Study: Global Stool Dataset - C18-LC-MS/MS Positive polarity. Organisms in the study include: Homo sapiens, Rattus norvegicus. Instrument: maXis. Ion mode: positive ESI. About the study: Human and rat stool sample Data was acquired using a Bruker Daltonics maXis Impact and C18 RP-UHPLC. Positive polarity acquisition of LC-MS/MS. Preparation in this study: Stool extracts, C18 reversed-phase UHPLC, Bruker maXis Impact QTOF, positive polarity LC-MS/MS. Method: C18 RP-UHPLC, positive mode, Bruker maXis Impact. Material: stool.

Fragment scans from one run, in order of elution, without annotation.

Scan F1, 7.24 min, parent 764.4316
```text
- mz[55.0515]=3
- mz[129.1040]=3
- mz[166.0844]=4
- mz[168.0700]=5
- mz[168.1046]=6
- mz[173.1335]=3
- mz[180.0671]=36
- mz[180.1039]=100
- mz[181.0666]=4
- mz[181.1053]=12
- mz[265.1835]=3
- mz[287.1418]=3
- mz[293.1848]=6
- mz[299.1400]=4
- mz[301.1596]=6
- mz[305.1901]=20
- mz[306.1931]=6
- mz[314.1595]=3
- mz[316.1566]=3
- mz[317.1815]=3
- mz[327.1343]=3
- mz[335.1963]=4
- mz[343.1652]=3
- mz[355.1619]=3
- mz[391.6780]=3
- mz[393.2649]=4
- mz[441.0922]=4
- mz[458.1959]=5
- mz[460.2194]=3
- mz[470.2422]=3
- mz[472.2520]=3
- mz[473.2562]=4
- mz[475.1835]=7
- mz[626.1807]=3
- mz[627.1711]=3
- mz[762.4015]=5
```

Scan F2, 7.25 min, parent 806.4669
```text
- mz[137.0624]=4
- mz[158.1051]=3
- mz[160.0766]=6
- mz[166.0848]=4
- mz[180.1037]=100
- mz[181.1080]=10
- mz[207.0854]=4
- mz[210.1171]=7
- mz[222.0821]=6
- mz[245.2328]=3
- mz[289.1638]=5
- mz[293.1888]=16
- mz[303.1693]=5
- mz[305.1905]=12
- mz[306.1956]=3
- mz[313.1682]=4
- mz[315.1376]=3
- mz[356.2093]=3
- mz[370.2163]=4
- mz[371.2092]=5
- mz[389.2106]=12
- mz[390.2110]=4
- mz[391.2184]=4
- mz[409.1746]=5
- mz[470.2659]=4
- mz[471.2718]=4
- mz[485.3235]=3
- mz[493.2114]=3
- mz[495.2751]=4
- mz[510.1919]=3
- mz[513.2601]=5
- mz[514.1010]=3
- mz[514.2967]=57
- mz[515.3038]=21
- mz[516.3028]=6
- mz[685.3062]=3
```

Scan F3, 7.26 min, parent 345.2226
```text
- mz[145.0525]=5
- mz[146.0622]=40
- mz[147.0577]=34
- mz[158.0617]=7
- mz[159.0665]=5
- mz[160.0681]=6
- mz[161.0721]=13
- mz[162.0603]=8
- mz[170.0630]=7
- mz[172.0412]=15
- mz[172.0766]=6
- mz[173.0745]=10
- mz[175.0924]=8
- mz[184.0775]=24
- mz[185.0748]=14
- mz[187.0898]=14
- mz[198.0922]=7
- mz[200.0928]=7
- mz[201.0671]=6
- mz[205.0651]=15
- mz[206.0703]=25
- mz[207.0772]=6
- mz[215.0589]=5
- mz[216.0686]=11
- mz[217.0674]=6
- mz[219.0792]=25
- mz[223.1262]=6
- mz[240.2346]=14
- mz[258.1870]=5
- mz[282.1882]=9
- mz[283.2185]=6
- mz[284.2048]=51
- mz[285.1997]=100
- mz[286.2014]=17
- mz[327.2083]=6
- mz[345.2224]=36
```

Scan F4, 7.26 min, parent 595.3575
```text
- mz[126.0934]=2
- mz[134.0968]=4
- mz[136.1155]=5
- mz[166.0893]=2
- mz[168.1035]=4
- mz[180.1040]=100
- mz[181.1073]=13
- mz[182.1090]=3
- mz[259.1839]=2
- mz[291.1757]=2
- mz[299.1816]=6
- mz[300.1867]=4
- mz[301.1603]=13
- mz[302.1627]=2
- mz[303.1741]=12
- mz[304.1779]=2
- mz[305.1912]=7
- mz[344.1736]=2
- mz[345.1849]=18
- mz[346.1913]=4
- mz[347.1653]=4
- mz[424.2625]=3
- mz[468.2522]=3
- mz[470.2697]=26
- mz[471.2762]=10
- mz[593.3439]=3
- mz[595.3607]=14
```

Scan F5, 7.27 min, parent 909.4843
```text
- mz[120.0865]=5
- mz[136.0775]=5
- mz[138.0937]=13
- mz[180.1030]=100
- mz[181.1062]=17
- mz[203.1076]=4
- mz[243.1153]=5
- mz[283.1448]=11
- mz[293.1870]=6
- mz[302.1599]=6
- mz[303.1658]=5
- mz[305.1890]=21
- mz[306.1916]=6
- mz[311.1407]=10
- mz[424.2292]=6
- mz[436.2315]=21
- mz[437.2376]=6
- mz[442.2780]=30
- mz[443.2770]=7
- mz[448.2250]=4
- mz[451.2084]=5
- mz[462.2094]=7
- mz[464.2258]=6
- mz[465.1149]=4
- mz[468.2240]=5
- mz[480.2216]=12
- mz[561.3066]=4
- mz[569.2850]=4
- mz[573.3146]=20
- mz[574.3210]=12
- mz[587.2923]=12
- mz[605.3047]=8
- mz[617.3112]=5
- mz[618.2294]=4
- mz[619.2226]=5
- mz[909.4968]=4
```

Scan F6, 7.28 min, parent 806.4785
```text
- mz[108.0914]=4
- mz[110.0750]=6
- mz[121.0937]=5
- mz[126.0911]=5
- mz[168.1033]=11
- mz[180.1038]=100
- mz[180.1396]=5
- mz[181.1072]=19
- mz[194.1198]=8
- mz[201.1238]=6
- mz[206.0786]=8
- mz[209.1261]=5
- mz[210.1137]=22
- mz[259.1917]=4
- mz[285.2019]=5
- mz[293.1906]=6
- mz[303.1678]=9
- mz[305.1881]=20
- mz[306.1991]=5
- mz[315.1686]=5
- mz[329.1905]=4
- mz[331.1626]=5
- mz[342.1181]=4
- mz[359.1887]=5
- mz[376.1949]=5
- mz[388.1936]=7
- mz[389.2148]=10
- mz[403.2216]=5
- mz[453.3287]=4
- mz[492.1483]=4
- mz[512.2829]=5
- mz[514.2997]=82
- mz[515.2977]=18
- mz[516.3115]=5
- mz[803.3813]=5
- mz[806.4705]=6
```

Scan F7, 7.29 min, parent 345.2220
```text
- mz[123.0538]=10
- mz[146.0620]=33
- mz[147.0584]=30
- mz[160.0663]=12
- mz[161.0718]=15
- mz[162.0578]=21
- mz[170.0628]=11
- mz[172.0429]=23
- mz[173.0724]=13
- mz[175.0891]=8
- mz[184.0778]=39
- mz[185.0780]=10
- mz[187.0879]=16
- mz[192.0629]=9
- mz[193.0815]=9
- mz[199.0934]=9
- mz[200.0903]=9
- mz[202.0940]=9
- mz[205.0602]=20
- mz[206.0698]=27
- mz[214.0984]=9
- mz[215.1065]=12
- mz[216.0693]=10
- mz[219.0804]=25
- mz[222.1142]=16
- mz[229.1277]=14
- mz[240.2344]=22
- mz[242.1349]=13
- mz[243.1205]=14
- mz[252.1278]=30
- mz[282.1413]=12
- mz[284.2032]=42
- mz[285.1998]=100
- mz[286.2029]=25
- mz[299.2177]=9
- mz[345.2194]=27
```

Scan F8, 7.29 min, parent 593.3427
```text
- mz[120.0834]=3
- mz[124.0751]=5
- mz[134.0964]=3
- mz[136.1142]=14
- mz[166.0889]=3
- mz[168.1023]=3
- mz[180.1044]=100
- mz[181.1073]=11
- mz[259.1832]=8
- mz[299.1797]=19
- mz[300.1827]=8
- mz[301.1581]=11
- mz[302.1593]=4
- mz[303.1743]=24
- mz[304.1794]=3
- mz[305.1878]=2
- mz[343.1719]=2
- mz[344.1764]=3
- mz[345.1867]=7
- mz[347.1641]=14
- mz[348.1699]=2
- mz[424.2667]=3
- mz[426.2835]=6
- mz[468.2561]=4
- mz[469.2617]=4
- mz[470.2726]=17
- mz[471.2731]=3
- mz[593.3432]=2
```

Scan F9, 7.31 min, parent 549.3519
```text
- mz[124.0769]=2
- mz[126.0919]=3
- mz[132.0815]=4
- mz[134.0975]=21
- mz[150.0934]=2
- mz[180.1045]=100
- mz[181.1072]=15
- mz[245.1659]=4
- mz[255.1529]=3
- mz[257.1678]=45
- mz[258.1720]=7
- mz[299.1786]=5
- mz[300.1872]=6
- mz[301.1907]=3
- mz[305.1886]=5
- mz[306.1931]=2
- mz[424.2677]=3
- mz[426.2804]=3
- mz[547.3702]=4
- mz[549.3487]=3
```

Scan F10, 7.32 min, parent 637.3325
```text
- mz[180.1041]=24
- mz[181.1065]=4
- mz[315.1717]=3
- mz[327.1399]=2
- mz[345.1494]=100
- mz[346.1524]=27
- mz[347.1592]=5
```

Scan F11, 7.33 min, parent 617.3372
```text
- mz[108.0797]=11
- mz[148.0736]=13
- mz[152.0552]=12
- mz[155.0732]=7
- mz[166.0952]=8
- mz[168.1039]=45
- mz[169.1040]=8
- mz[180.0490]=42
- mz[180.1042]=46
- mz[181.0472]=9
- mz[189.1622]=7
- mz[190.0482]=15
- mz[191.0568]=16
- mz[192.0657]=10
- mz[198.0621]=50
- mz[202.0870]=69
- mz[203.0892]=12
- mz[221.1249]=7
- mz[275.1814]=8
- mz[293.1914]=59
- mz[294.1911]=10
- mz[305.1906]=8
- mz[313.1574]=98
- mz[314.1596]=22
- mz[315.1714]=52
- mz[316.1737]=13
- mz[325.1577]=100
- mz[326.1595]=42
- mz[327.1738]=26
- mz[329.1017]=13
- mz[448.2640]=8
- mz[490.2264]=9
- mz[599.3572]=7
- mz[615.3220]=9
- mz[615.4001]=10
- mz[617.3451]=21
```

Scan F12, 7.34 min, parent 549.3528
```text
- mz[126.0916]=2
- mz[132.0828]=7
- mz[133.0902]=3
- mz[134.0986]=22
- mz[135.1009]=4
- mz[138.0916]=2
- mz[150.0930]=4
- mz[180.1043]=100
- mz[181.1074]=12
- mz[242.1450]=3
- mz[257.1686]=40
- mz[258.1704]=8
- mz[299.1806]=3
- mz[300.1871]=5
- mz[305.1888]=4
- mz[424.2660]=4
- mz[547.3657]=3
- mz[549.3516]=4
```

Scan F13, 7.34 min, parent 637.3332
```text
- mz[148.0754]=2
- mz[180.1040]=26
- mz[181.1093]=4
- mz[305.1909]=2
- mz[315.1732]=4
- mz[327.1391]=2
- mz[345.1493]=100
- mz[346.1527]=18
- mz[347.1576]=3
```

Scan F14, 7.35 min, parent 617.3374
```text
- mz[123.0508]=8
- mz[148.0760]=19
- mz[166.0882]=7
- mz[167.0752]=7
- mz[168.1031]=22
- mz[169.1073]=11
- mz[180.0507]=18
- mz[180.1051]=49
- mz[181.0510]=10
- mz[188.0698]=9
- mz[198.0622]=36
- mz[199.0653]=7
- mz[202.0861]=100
- mz[203.0892]=11
- mz[244.0451]=7
- mz[291.1754]=6
- mz[293.1891]=32
- mz[294.1954]=10
- mz[294.2429]=7
- mz[311.1396]=11
- mz[313.1570]=92
- mz[314.1605]=25
- mz[315.1711]=64
- mz[321.1743]=44
- mz[322.1849]=7
- mz[325.1568]=75
- mz[326.1621]=25
- mz[327.1727]=27
- mz[329.0990]=82
- mz[357.1533]=7
- mz[448.2694]=7
- mz[490.2506]=8
- mz[492.2538]=8
- mz[615.3252]=7
- mz[615.4123]=12
- mz[617.3397]=19
```

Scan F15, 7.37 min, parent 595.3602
```text
- mz[124.0782]=3
- mz[180.1055]=100
- mz[181.1079]=11
- mz[303.1755]=21
- mz[304.1784]=7
- mz[305.1897]=4
- mz[345.1855]=4
- mz[470.2728]=8
- mz[471.2773]=3
```

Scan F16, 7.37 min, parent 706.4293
```text
- mz[129.1024]=53
- mz[130.1113]=24
- mz[146.0622]=78
- mz[155.0800]=24
- mz[167.0942]=27
- mz[168.1019]=38
- mz[172.1191]=26
- mz[180.1028]=100
- mz[181.1064]=23
- mz[181.1281]=21
- mz[194.1219]=26
- mz[224.2026]=35
- mz[228.1031]=30
- mz[231.1317]=27
- mz[241.1860]=22
- mz[273.1263]=36
- mz[274.1529]=34
- mz[301.1622]=22
- mz[305.1979]=22
- mz[310.1801]=51
- mz[311.1884]=22
- mz[316.1215]=24
- mz[336.1580]=29
- mz[347.1188]=22
- mz[363.2489]=25
- mz[369.2479]=28
- mz[393.2167]=22
- mz[393.2742]=25
- mz[410.2076]=23
- mz[412.1924]=25
- mz[455.2325]=33
- mz[456.2432]=31
- mz[495.1747]=23
- mz[628.3735]=25
- mz[662.3958]=22
- mz[706.4285]=57
```

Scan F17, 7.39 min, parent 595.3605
```text
- mz[124.0781]=3
- mz[180.1058]=100
- mz[181.1082]=11
- mz[303.1759]=23
- mz[304.1784]=5
- mz[305.1893]=3
- mz[345.1859]=3
- mz[470.2732]=6
```

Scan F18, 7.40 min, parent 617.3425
```text
- mz[146.0579]=3
- mz[148.0744]=12
- mz[166.0890]=2
- mz[168.1042]=2
- mz[180.1055]=6
- mz[188.0704]=3
- mz[190.0838]=2
- mz[192.0972]=2
- mz[202.0872]=79
- mz[203.0897]=10
- mz[281.1683]=5
- mz[282.1714]=2
- mz[311.1402]=3
- mz[313.1579]=100
- mz[314.1597]=16
- mz[315.1722]=52
- mz[316.1745]=10
- mz[317.1820]=2
- mz[325.1577]=55
- mz[326.1594]=14
- mz[327.1703]=14
- mz[328.1791]=2
- mz[329.1023]=6
- mz[367.1699]=3
- mz[492.2588]=7
- mz[493.2579]=3
- mz[615.3278]=2
- mz[617.3422]=31
```

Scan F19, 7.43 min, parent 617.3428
```text
- mz[146.0592]=9
- mz[148.0752]=12
- mz[166.0874]=2
- mz[180.1050]=12
- mz[190.0862]=2
- mz[202.0866]=83
- mz[203.0912]=13
- mz[204.0895]=3
- mz[281.1640]=4
- mz[282.1393]=2
- mz[301.1632]=2
- mz[311.1387]=4
- mz[313.1573]=100
- mz[314.1603]=18
- mz[315.1724]=63
- mz[316.1738]=13
- mz[317.1853]=3
- mz[325.1567]=51
- mz[326.1610]=16
- mz[327.1718]=22
- mz[328.1749]=6
- mz[329.0955]=3
- mz[349.1529]=3
- mz[448.2604]=3
- mz[492.2563]=5
- mz[615.3300]=2
- mz[617.3414]=31
```

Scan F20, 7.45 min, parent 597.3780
```text
- mz[126.0938]=4
- mz[180.1077]=100
- mz[181.1090]=22
- mz[303.1765]=10
- mz[304.1792]=2
- mz[305.1920]=13
- mz[306.1945]=2
- mz[470.2747]=2
```

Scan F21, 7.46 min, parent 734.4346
```text
- mz[122.1014]=6
- mz[126.0924]=9
- mz[140.0711]=9
- mz[146.0616]=10
- mz[168.1053]=6
- mz[179.0959]=6
- mz[180.1054]=100
- mz[181.1084]=7
- mz[183.0899]=9
- mz[224.2026]=7
- mz[243.1217]=7
- mz[252.2046]=8
- mz[255.1309]=6
- mz[280.1448]=7
- mz[285.1412]=6
- mz[286.1390]=7
- mz[293.1952]=8
- mz[299.1472]=6
- mz[315.0899]=6
- mz[317.1530]=22
- mz[318.1588]=11
- mz[321.1582]=7
- mz[424.1937]=7
- mz[442.2386]=38
- mz[443.2470]=12
- mz[449.1846]=6
- mz[466.2222]=15
- mz[467.2259]=6
- mz[481.2361]=7
- mz[483.2222]=7
- mz[492.2654]=7
- mz[510.4955]=8
- mz[529.3452]=6
- mz[571.3644]=7
- mz[706.4544]=7
- mz[734.4402]=89
```

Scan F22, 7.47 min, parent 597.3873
```text
- mz[120.0837]=4
- mz[121.0908]=3
- mz[126.0946]=15
- mz[138.0946]=6
- mz[162.0949]=2
- mz[168.1052]=2
- mz[180.1114]=100
- mz[181.1101]=84
- mz[182.1113]=6
- mz[303.1774]=5
- mz[305.1948]=26
- mz[306.1963]=7
```

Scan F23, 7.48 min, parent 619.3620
```text
- mz[148.0762]=14
- mz[180.1058]=35
- mz[181.1088]=5
- mz[202.0883]=67
- mz[203.0922]=8
- mz[283.1863]=3
- mz[315.1757]=100
- mz[316.1790]=21
- mz[317.1805]=4
- mz[327.1763]=29
- mz[328.1783]=7
- mz[331.1410]=2
- mz[349.1506]=5
- mz[367.1612]=4
- mz[368.1668]=2
- mz[456.2283]=3
- mz[510.2401]=4
- mz[511.2459]=2
- mz[619.3625]=19
```

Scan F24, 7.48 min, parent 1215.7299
```text
- mz[202.0883]=5
- mz[315.1763]=37
- mz[316.1780]=6
- mz[327.1761]=14
- mz[328.1785]=3
- mz[617.3461]=3
- mz[619.3640]=100
- mz[620.3657]=31
- mz[621.3688]=7
```

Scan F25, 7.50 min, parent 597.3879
```text
- mz[120.0834]=4
- mz[121.0912]=2
- mz[126.0946]=13
- mz[138.0946]=7
- mz[162.0947]=2
- mz[180.1115]=100
- mz[181.1101]=83
- mz[182.1114]=7
- mz[303.1769]=4
- mz[305.1949]=33
- mz[306.1961]=8
```

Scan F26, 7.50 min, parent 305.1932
```text
- mz[61.9542]=9
- mz[96.0844]=11
- mz[109.1032]=10
- mz[112.9938]=12
- mz[120.0829]=17
- mz[121.0906]=12
- mz[121.1547]=10
- mz[122.0978]=10
- mz[133.1084]=9
- mz[136.1142]=16
- mz[138.0926]=17
- mz[139.1026]=12
- mz[144.0980]=13
- mz[147.0792]=9
- mz[149.1375]=11
- mz[150.1055]=19
- mz[150.1908]=11
- mz[151.1301]=9
- mz[156.1016]=9
- mz[157.0991]=9
- mz[159.1211]=18
- mz[161.1384]=11
- mz[162.0633]=9
- mz[178.8384]=13
- mz[180.1059]=100
- mz[180.1487]=10
- mz[181.1067]=30
- mz[194.0814]=10
- mz[201.1685]=11
- mz[205.1739]=9
- mz[213.0640]=10
- mz[218.1719]=12
- mz[224.1638]=10
- mz[226.1473]=12
- mz[231.7475]=12
- mz[272.1383]=9
```

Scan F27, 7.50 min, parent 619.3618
```text
- mz[148.0764]=15
- mz[180.1059]=27
- mz[181.1089]=4
- mz[202.0883]=57
- mz[203.0903]=8
- mz[283.1842]=2
- mz[315.1756]=100
- mz[316.1779]=22
- mz[327.1753]=28
- mz[328.1780]=6
- mz[349.1516]=5
- mz[367.1612]=3
- mz[510.2361]=2
- mz[619.3599]=18
```

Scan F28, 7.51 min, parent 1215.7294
```text
- mz[202.0881]=6
- mz[315.1756]=35
- mz[316.1784]=5
- mz[327.1756]=16
- mz[328.1781]=3
- mz[617.3449]=3
- mz[619.3629]=100
- mz[620.3648]=30
- mz[621.3669]=6
```

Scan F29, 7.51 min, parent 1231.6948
```text
- mz[180.1060]=3
- mz[331.1400]=5
- mz[343.1471]=2
- mz[349.1509]=11
- mz[350.1503]=2
- mz[367.1600]=14
- mz[368.1639]=2
- mz[385.1505]=3
- mz[456.2268]=19
- mz[457.2262]=4
- mz[466.2499]=3
- mz[510.2401]=53
- mz[511.2426]=17
- mz[512.2400]=3
- mz[619.3661]=2
- mz[635.3267]=100
- mz[636.3311]=39
- mz[637.3348]=10
- mz[639.3190]=3
- mz[927.5166]=3
- mz[928.5198]=3
- mz[939.5172]=3
- mz[940.5245]=2
- mz[1229.6754]=3
- mz[1231.6923]=52
```

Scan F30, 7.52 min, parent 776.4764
```text
- mz[180.1057]=100
- mz[181.1084]=11
- mz[303.1759]=8
- mz[305.1916]=14
- mz[306.1959]=4
- mz[359.2045]=26
- mz[360.2059]=5
- mz[484.2917]=85
- mz[485.2943]=30
- mz[486.2960]=5
```
